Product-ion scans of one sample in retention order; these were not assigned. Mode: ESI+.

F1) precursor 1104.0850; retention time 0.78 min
mz,intensity
173.944,29
179.063,29
181.050,12
183.101,100
291.261,14
580.102,19
682.776,15
911.688,14
931.458,14
944.007,21
944.990,22
1044.592,14
1064.960,18
1090.009,14

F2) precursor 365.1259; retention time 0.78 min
mz,intensity
203.847,8
281.203,100
284.158,47
291.835,73
320.867,54
358.753,25

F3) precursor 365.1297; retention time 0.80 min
mz,intensity
169.028,47
255.197,47
276.090,67
321.895,41
338.136,53
338.366,23
345.040,100
361.995,36
363.261,39
363.417,38

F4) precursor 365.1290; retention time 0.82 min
mz,intensity
122.003,7
164.074,12
164.916,16
197.839,18
207.011,12
237.800,13
239.020,8
243.173,9
263.324,21
320.279,11
324.152,8
347.117,12
365.134,100

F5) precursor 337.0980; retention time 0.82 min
mz,intensity
109.098,70
205.208,83
205.245,72
243.872,64
295.071,100
321.313,70
335.265,62

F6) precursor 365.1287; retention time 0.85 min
mz,intensity
143.860,84
155.200,27
165.018,92
229.760,69
233.081,20
241.111,100
258.728,82
270.081,84
291.054,78
319.208,80
348.926,76

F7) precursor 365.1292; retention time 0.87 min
mz,intensity
116.934,10
125.093,9
131.012,12
152.964,9
155.900,8
161.092,9
167.029,10
209.014,10
224.863,8
229.998,8
235.119,9
243.096,9
245.067,7
273.115,8
275.849,7
323.235,9
335.177,9
365.134,100

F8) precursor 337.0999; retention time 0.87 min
mz,intensity
189.056,32
223.135,60
223.775,100
253.958,74
259.263,30
296.125,72
305.977,58
319.169,61
331.804,46
335.115,56
335.213,63

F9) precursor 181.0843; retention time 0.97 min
mz,intensity
97.969,26
100.957,26
105.033,30
118.056,28
125.064,43
132.967,33
139.965,32
141.959,100
146.937,35
159.962,26
177.975,30

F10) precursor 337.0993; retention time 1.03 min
mz,intensity
98.977,8
232.929,11
245.070,7
248.168,10
250.172,9
253.004,2
263.013,12
272.977,9
280.709,13
284.927,8
303.237,10
313.068,7
316.182,14
321.877,9
328.950,9
335.210,10
337.103,100

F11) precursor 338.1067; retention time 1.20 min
mz,intensity
154.138,56
176.145,79
209.959,88
223.087,79
259.853,63
261.273,52
264.041,71
278.812,44
293.139,79
302.990,69
315.039,52
317.184,100
335.173,56
338.110,58

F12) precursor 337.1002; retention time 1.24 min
mz,intensity
96.861,55
102.064,88
112.933,53
155.183,92
179.186,77
202.791,30
225.104,72
225.834,35
233.236,100
233.893,78
262.762,55
280.070,32
294.070,90
294.364,13
316.377,80
321.220,62
321.295,40
335.220,57

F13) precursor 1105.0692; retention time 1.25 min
mz,intensity
165.085,31
183.098,100
184.103,42
298.882,34
350.929,37
354.929,20
452.988,20
611.154,43
733.924,44
739.034,30
922.042,26
922.332,30
923.125,27
940.116,21
943.988,44
980.632,25
1022.537,35
1088.807,37

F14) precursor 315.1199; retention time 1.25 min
mz,intensity
105.024,40
149.061,100
150.064,47
171.061,43
211.052,63
273.889,10
296.060,51
298.026,34
299.953,20

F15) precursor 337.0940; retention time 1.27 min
mz,intensity
207.082,86
243.860,80
247.147,64
249.144,25
252.014,73
255.009,96
264.857,57
267.168,91
271.040,80
273.823,50
281.013,71
301.997,100
303.181,61
333.765,38
335.233,71

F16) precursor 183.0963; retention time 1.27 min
mz,intensity
97.077,20
97.969,38
105.029,18
109.989,28
113.961,20
121.063,9
125.022,18
139.050,4
139.995,19
140.946,21
141.953,20
143.963,30
144.996,27
159.972,19
167.067,28
183.098,100

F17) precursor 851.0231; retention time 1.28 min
mz,intensity
199.036,26
467.088,30
523.876,37
542.827,24
543.689,24
613.868,22
628.114,31
650.557,28
673.153,34
675.971,28
703.955,28
777.983,26
785.847,38
808.007,100
808.067,35
808.986,36
808.998,41
809.975,22

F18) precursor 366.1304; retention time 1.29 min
mz,intensity
243.096,57
264.951,39
275.096,19
275.802,98
309.150,54
313.008,41
347.184,46
348.030,100
364.187,56

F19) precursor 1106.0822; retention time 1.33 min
mz,intensity
183.099,100
184.105,17
266.063,24
295.119,14
551.991,19
642.531,23
660.648,16
722.966,14
817.796,13
847.215,18
853.326,15
929.006,17
943.987,26
944.999,24
990.535,16
992.641,14
1023.899,17
1038.933,21

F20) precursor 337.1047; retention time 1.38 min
mz,intensity
153.869,12
176.058,4
204.988,3
218.877,13
221.908,10
223.150,10
276.050,16
276.974,14
293.163,10
298.204,21
319.158,19
321.020,14
321.306,12
334.252,11
335.217,15
337.102,100

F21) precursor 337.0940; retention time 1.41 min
mz,intensity
146.995,84
184.997,61
187.047,91
195.136,68
200.984,74
224.194,75
244.731,82
244.992,81
271.715,65
273.062,63
291.003,63
317.223,51
321.320,46
322.323,100

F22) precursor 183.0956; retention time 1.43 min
mz,intensity
97.971,44
106.994,26
115.013,31
124.953,37
125.022,34
139.074,31
141.957,100
157.972,39
159.967,65
160.970,55
180.173,38
181.085,42

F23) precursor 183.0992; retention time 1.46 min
mz,intensity
95.050,34
97.034,27
97.969,28
106.944,24
113.963,36
125.997,31
130.968,60
139.109,34
141.958,67
142.976,26
154.061,33
156.141,15
159.967,51
160.194,6
162.824,17
183.099,100

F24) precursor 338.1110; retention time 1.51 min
mz,intensity
139.048,50
185.998,83
197.034,47
209.233,56
232.268,77
259.020,42
259.856,19
270.922,58
272.093,17
313.202,48
320.814,47
338.111,100

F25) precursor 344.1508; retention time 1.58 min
mz,intensity
105.029,25
106.039,25
146.855,30
163.075,100
164.079,33
182.236,34
183.099,27
233.072,33
244.946,35
281.851,5
297.037,37
322.874,21
342.273,26

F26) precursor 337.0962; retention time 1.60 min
mz,intensity
152.962,61
218.904,46
225.103,68
225.263,68
226.109,100
262.226,80
281.033,83
291.903,56
293.095,65
320.397,94
334.282,46
335.145,78
335.177,46

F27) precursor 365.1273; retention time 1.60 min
mz,intensity
100.903,70
183.099,100
297.840,78
298.177,93

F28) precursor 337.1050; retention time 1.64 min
mz,intensity
163.149,8
174.785,9
184.173,6
194.000,8
198.997,7
206.084,18
263.007,6
268.135,6
272.891,8
272.941,10
278.074,6
287.250,7
293.231,6
293.282,6
316.132,5
318.902,7
328.059,5
337.104,100

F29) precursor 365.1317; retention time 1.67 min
mz,intensity
181.042,3
201.122,7
207.039,8
241.791,7
243.105,6
263.004,5
270.971,7
275.958,4
293.811,8
309.199,4
316.699,8
317.209,6
325.045,9
353.798,6
363.242,6
365.135,100

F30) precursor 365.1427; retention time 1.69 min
mz,intensity
122.890,53
191.031,73
263.996,27
290.993,100
301.133,71
315.050,71
323.171,41
323.937,59
342.170,94
353.214,47
360.127,27
363.219,47
363.253,76

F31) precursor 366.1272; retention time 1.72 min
mz,intensity
206.172,66
208.123,68
275.039,62
289.128,55
325.149,59
343.183,61
345.965,100

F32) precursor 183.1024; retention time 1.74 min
mz,intensity
97.969,21
113.964,25
139.149,32
141.951,18
141.969,34
142.952,7
143.961,25
157.967,18
159.977,13
160.010,30
165.092,25
177.978,19
181.086,21
183.101,100

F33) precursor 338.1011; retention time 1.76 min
mz,intensity
132.854,39
170.980,83
206.061,68
209.075,75
226.960,56
251.070,63
286.282,53
310.187,22
311.190,100
321.313,56
329.871,25

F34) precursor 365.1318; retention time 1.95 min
mz,intensity
142.959,5
179.079,6
237.266,10
254.754,7
266.953,4
324.019,8
362.423,2
363.253,5
363.310,11
365.135,100

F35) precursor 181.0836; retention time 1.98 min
mz,intensity
97.972,29
141.092,24
141.960,100
151.045,7
159.841,18
159.970,21
161.974,23
179.063,30
181.084,30

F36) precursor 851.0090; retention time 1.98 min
mz,intensity
347.006,15
575.920,19
596.953,17
630.629,20
635.276,14
640.962,14
653.383,23
675.996,17
684.666,17
687.898,14
716.089,13
767.476,14
774.284,15
804.694,15
807.998,100
808.968,23
809.024,14
811.977,18

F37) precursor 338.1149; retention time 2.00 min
mz,intensity
76.055,26
175.022,86
182.975,100
236.871,71
248.127,78
280.229,86
331.224,48
336.187,21

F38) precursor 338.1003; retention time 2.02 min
mz,intensity
163.027,50
186.125,64
232.841,49
236.176,19
243.173,70
262.936,31
293.183,48
335.287,48
338.105,100

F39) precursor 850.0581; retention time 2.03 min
mz,intensity
99.081,59
337.104,44
412.255,53
421.063,70
556.555,53
569.452,48
617.859,52
627.769,62
648.016,73
674.982,47
712.987,59
732.113,80
759.052,59
759.524,53
807.999,100
809.002,62
811.161,47
848.032,53

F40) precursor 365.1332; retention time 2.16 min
mz,intensity
164.091,8
188.107,6
209.945,9
243.102,7
270.140,7
289.145,12
301.071,11
324.084,11
332.795,7
344.208,9
358.828,5
361.673,8
363.280,9
365.137,100

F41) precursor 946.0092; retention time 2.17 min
mz,intensity
345.191,10
425.456,15
449.951,11
478.813,10
645.718,16
663.674,9
674.760,8
709.219,9
851.095,8
868.856,11
897.465,10
899.559,9
921.987,13
926.629,10
943.646,10
943.830,15
943.984,100
944.158,22

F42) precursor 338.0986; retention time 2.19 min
mz,intensity
197.117,100
261.064,93
283.075,56
296.923,91
334.212,63

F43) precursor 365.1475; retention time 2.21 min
mz,intensity
130.934,55
195.099,68
196.068,85
198.018,68
200.088,54
228.898,100
230.004,71
234.884,62
243.099,68
246.121,69
260.126,46
265.028,51
275.221,62
313.900,72
319.183,55
335.195,75
345.092,62
355.147,60

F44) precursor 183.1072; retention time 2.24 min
mz,intensity
86.114,28
96.971,19
98.973,21
123.045,27
126.965,28
133.033,33
141.959,100
146.939,38
158.974,31
159.965,33
162.961,35
163.099,29
164.939,19
165.095,25
167.145,24
177.978,28
181.085,27

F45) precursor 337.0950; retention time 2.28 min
mz,intensity
139.081,100
141.083,49
186.984,27
270.775,66
277.215,51
293.084,44
303.184,61
303.306,46
306.956,80
313.145,76
332.893,41
335.170,73
335.225,15

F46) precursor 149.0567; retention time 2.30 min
mz,intensity
132.007,48
132.682,35
149.056,100

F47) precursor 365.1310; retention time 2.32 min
mz,intensity
91.036,8
184.121,9
251.089,8
285.276,8
299.085,9
301.143,4
306.266,5
309.157,4
321.217,5
323.128,3
325.063,10
332.268,9
339.366,6
360.289,5
363.208,6
363.257,11
365.136,100

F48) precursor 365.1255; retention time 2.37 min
mz,intensity
112.131,68
153.055,73
181.047,68
182.056,100
230.137,40
234.853,61
252.931,68
253.137,29
260.961,95
261.228,19
298.129,71
304.895,35
318.884,73
337.883,68
339.033,40
350.261,39
359.255,66

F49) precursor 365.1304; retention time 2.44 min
mz,intensity
75.959,8
140.851,7
191.954,7
200.976,7
204.103,9
217.868,8
243.099,7
270.104,7
278.277,7
284.094,7
284.863,7
286.064,6
301.154,7
323.228,9
326.025,6
341.993,7
363.219,10
365.135,100

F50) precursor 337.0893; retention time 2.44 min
mz,intensity
101.883,100
266.024,63
276.173,95
277.110,70
294.002,26
298.001,60
301.278,81
332.120,18

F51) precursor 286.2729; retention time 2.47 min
mz,intensity
103.085,100
136.979,27
138.970,82
149.090,71
208.873,54
216.065,55
225.116,88
229.826,88
244.034,98
263.065,57
267.002,27
269.025,50
269.104,82
284.272,77

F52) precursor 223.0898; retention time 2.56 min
mz,intensity
81.876,58
157.025,60
165.054,44
181.921,61
184.987,45
187.145,31
189.141,100
196.944,52
205.159,53
207.108,45
208.143,73
213.080,52
221.088,47
221.141,61

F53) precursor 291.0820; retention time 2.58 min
mz,intensity
124.053,40
129.966,28
139.039,100
140.047,31
147.042,34
152.035,32
163.114,28
165.057,32
181.085,30
190.855,29
205.085,29
207.068,29
209.092,42
233.078,36
243.061,29
273.073,47
289.113,32
291.083,35

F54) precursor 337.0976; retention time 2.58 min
mz,intensity
153.114,45
202.896,65
206.049,55
219.900,88
220.875,100
223.105,59
230.043,75
231.901,73
239.032,47
315.146,98
321.313,55
335.163,49
335.221,61

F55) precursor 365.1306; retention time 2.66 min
mz,intensity
133.100,10
166.887,5
221.177,3
237.821,8
239.155,9
281.116,6
319.087,12
320.265,8
341.239,6
348.152,8
360.047,6
363.158,9
365.135,100

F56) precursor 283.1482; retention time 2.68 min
mz,intensity
99.042,77
113.067,75
139.158,90
149.133,79
179.066,100
196.063,88
209.190,63
223.096,92
225.224,58
236.987,88
243.227,87
248.246,65
263.162,63
265.252,69
281.066,75
281.103,67
281.138,92

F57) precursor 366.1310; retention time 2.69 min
mz,intensity
197.870,70
232.095,77
234.113,61
243.094,100
269.061,53
277.869,33
298.050,91
310.071,23
328.034,82
364.221,74

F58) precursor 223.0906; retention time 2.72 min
mz,intensity
119.044,8
128.987,14
154.992,10
159.970,12
183.107,6
195.125,18
205.081,19
207.096,14
207.140,21
221.077,27
223.094,100

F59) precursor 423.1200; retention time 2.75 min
mz,intensity
95.882,10
123.045,11
139.038,25
140.042,11
165.046,9
190.059,10
207.064,10
223.084,10
224.096,9
225.112,21
229.877,12
249.087,9
250.037,12
251.120,9
291.083,100
293.091,9
364.122,10
421.156,11

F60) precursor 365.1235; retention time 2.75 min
mz,intensity
151.040,100
161.061,67
167.072,71
173.058,63
183.048,61
184.995,69
187.134,76
238.116,84
240.008,69
250.122,59
259.071,76
266.998,92
267.265,86
321.134,78
342.121,80
342.180,71
344.925,86
351.208,90

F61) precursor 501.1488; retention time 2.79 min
mz,intensity
131.016,98
132.089,87
183.099,70
185.081,91
211.065,75
222.995,72
243.729,100
257.005,74
268.122,70
272.839,75
281.143,91
282.292,70
299.145,79
313.093,72
363.007,79
386.096,89
441.083,92
499.195,74

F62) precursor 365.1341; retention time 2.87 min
mz,intensity
79.898,9
153.085,18
153.129,13
181.045,17
219.095,15
234.999,15
243.071,15
261.138,15
275.825,22
313.191,15
321.116,24
333.143,29
341.172,15
346.161,16
347.317,14
363.179,12
363.268,12
365.133,100

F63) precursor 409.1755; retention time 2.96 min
mz,intensity
123.080,76
143.884,78
167.049,70
211.065,65
216.062,69
249.078,91
249.115,65
250.078,76
251.070,65
251.136,78
257.727,70
276.139,70
279.044,100
323.221,78
385.041,65
387.086,67
392.777,70
402.142,81

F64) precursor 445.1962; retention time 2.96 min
mz,intensity
85.944,43
145.102,49
157.095,43
159.132,40
163.979,35
185.138,41
187.071,44
211.106,38
247.123,42
256.119,38
265.144,100
266.144,44
295.095,39
325.669,40
353.102,34
390.092,50
443.125,46
443.234,39

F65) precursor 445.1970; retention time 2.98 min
mz,intensity
75.892,26
121.063,21
200.110,21
207.136,20
217.116,22
233.075,21
247.135,24
265.109,20
265.143,100
266.142,42
283.152,22
297.129,22
321.070,19
351.144,21
387.125,20
421.696,19
443.184,19
443.238,22

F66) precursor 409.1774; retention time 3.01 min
mz,intensity
91.950,21
187.036,21
198.983,31
222.184,16
230.185,23
233.148,14
237.027,22
238.122,26
249.109,19
251.130,26
265.132,23
278.161,23
325.160,15
329.123,24
393.176,16
393.417,21
407.163,18
409.179,100

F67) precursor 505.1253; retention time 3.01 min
mz,intensity
209.046,84
209.086,67
211.088,84
243.099,77
251.132,63
265.099,80
267.148,73
271.086,65
279.058,75
285.151,98
307.124,80
311.127,61
316.189,100
317.120,84
323.142,92
345.129,82
361.109,82
491.161,96

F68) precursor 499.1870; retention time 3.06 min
mz,intensity
98.969,22
116.070,27
211.030,24
240.126,22
251.124,25
255.114,28
278.021,25
281.133,46
290.067,25
293.176,23
308.283,23
330.077,24
331.166,29
335.112,27
429.139,24
457.110,24
497.166,25
499.192,100

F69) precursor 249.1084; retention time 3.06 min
mz,intensity
115.054,38
129.085,33
135.054,25
155.108,38
157.098,26
159.049,30
161.059,20
173.058,22
190.086,22
193.078,25
205.085,28
211.085,22
217.942,31
230.101,22
244.167,25
247.068,20
247.095,27
249.108,100

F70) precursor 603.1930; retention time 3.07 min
mz,intensity
209.049,45
249.119,39
263.120,37
267.125,36
279.058,36
308.199,55
351.178,40
366.020,38
389.118,47
421.243,35
446.176,50
483.122,35
498.146,35
513.734,35
543.160,35
581.570,45
582.516,39
603.200,100

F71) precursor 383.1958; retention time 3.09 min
mz,intensity
137.062,38
167.078,36
173.066,39
207.011,32
215.270,36
222.030,45
224.045,38
235.079,38
237.152,43
271.106,34
307.117,40
309.136,24
313.159,31
361.102,51
381.072,29
381.153,100
381.191,38
381.243,44

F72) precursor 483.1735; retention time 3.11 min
mz,intensity
120.058,62
127.075,55
169.049,63
181.045,100
192.064,55
236.956,54
240.095,55
251.136,66
265.070,61
268.092,72
279.071,55
297.108,59
303.087,58
335.097,87
348.156,59
421.165,59
437.208,55
481.190,69

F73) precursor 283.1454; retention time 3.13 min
mz,intensity
97.065,41
123.042,45
135.117,38
139.081,45
139.116,38
141.055,43
145.103,55
153.050,39
161.041,40
167.072,42
204.046,46
205.122,40
215.069,46
249.112,54
265.145,78
266.141,47
281.098,40
281.135,100

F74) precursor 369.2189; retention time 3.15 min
mz,intensity
99.056,35
174.143,41
211.059,43
222.992,29
235.128,25
241.101,32
282.038,33
282.102,37
305.177,25
309.035,46
310.183,42
320.653,41
353.184,29
365.312,23
367.079,31
367.172,34
367.210,58
369.220,100

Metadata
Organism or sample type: Homo sapiens
MS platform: maXis
This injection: material: skin swab
Title: 3D molecular analysis of skin surface -man -Woman. MS/MS Data
Accession: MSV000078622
